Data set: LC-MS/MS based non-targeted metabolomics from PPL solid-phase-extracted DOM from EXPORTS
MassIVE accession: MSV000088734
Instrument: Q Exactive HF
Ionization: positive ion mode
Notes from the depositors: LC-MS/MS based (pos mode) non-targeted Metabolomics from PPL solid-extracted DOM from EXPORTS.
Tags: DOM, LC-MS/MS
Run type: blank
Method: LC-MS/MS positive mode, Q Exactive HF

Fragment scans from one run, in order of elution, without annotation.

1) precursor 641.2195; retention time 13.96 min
m/z 80.948 16; 82.945 6; 86.056 4; 90.977 32; 109.884 4; 170.112 3; 187.862 5; 221.017 11; 270.986 7; 345.021 6; 573.232 100.

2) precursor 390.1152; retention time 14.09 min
m/z 267.001 4; 269.016 7; 283.031 100; 285.011 4; 285.046 61; 301.043 10; 303.318 6; 335.110 3.

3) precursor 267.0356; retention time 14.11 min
m/z 70.883 4; 73.047 100; 91.058 86; 100.853 4; 114.074 9; 124.078 3; 211.027 5; 223.961 7; 225.043 5; 227.022 11; 229.002 35; 247.012 6; 248.989 5; 251.004 7; 252.983 25; 265.020 19; 267.035 22.

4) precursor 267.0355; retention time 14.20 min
m/z 73.047 100; 91.058 87; 114.074 5; 211.027 5; 225.043 8; 227.023 10; 229.002 36; 247.013 8; 248.990 3; 251.004 7; 252.984 27; 265.020 20; 267.035 20.

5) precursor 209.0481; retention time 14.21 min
m/z 111.067 27; 125.082 100; 167.093 18; 195.120 5; 209.047 34.

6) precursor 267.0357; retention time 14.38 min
m/z 73.047 100; 91.058 95; 114.074 6; 190.989 6; 192.985 5; 211.027 6; 218.168 10; 220.981 20; 225.043 7; 227.023 11; 229.001 39; 247.013 5; 248.992 5; 251.004 6; 252.983 28; 265.020 22; 267.035 24.

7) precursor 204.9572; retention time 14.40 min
m/z 57.034 8; 90.977 100; 149.046 6; 167.056 18.

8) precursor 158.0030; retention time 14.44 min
m/z 72.082 7; 74.061 4; 78.998 13; 97.008 30; 100.076 6; 106.992 38; 113.060 4; 116.071 4; 125.003 100; 148.018 4.

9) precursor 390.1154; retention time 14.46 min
m/z 267.000 7; 267.033 3; 269.015 5; 283.031 100; 285.011 5; 285.046 56; 301.043 8; 303.325 6; 317.379 3.

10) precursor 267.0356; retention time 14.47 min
m/z 73.047 100; 75.027 3; 91.058 90; 114.074 4; 211.027 5; 218.163 7; 225.044 7; 227.022 12; 229.002 35; 247.012 6; 251.003 8; 252.983 30; 265.020 20; 267.035 19.

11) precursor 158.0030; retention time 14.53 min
m/z 63.003 3; 72.081 5; 74.061 3; 78.998 16; 97.008 32; 106.992 39; 113.060 4; 125.003 100; 148.018 6.

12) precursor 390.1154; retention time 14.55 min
m/z 89.879 5; 184.229 5; 229.252 5; 266.999 6; 269.016 10; 283.030 100; 285.046 61; 301.041 8.
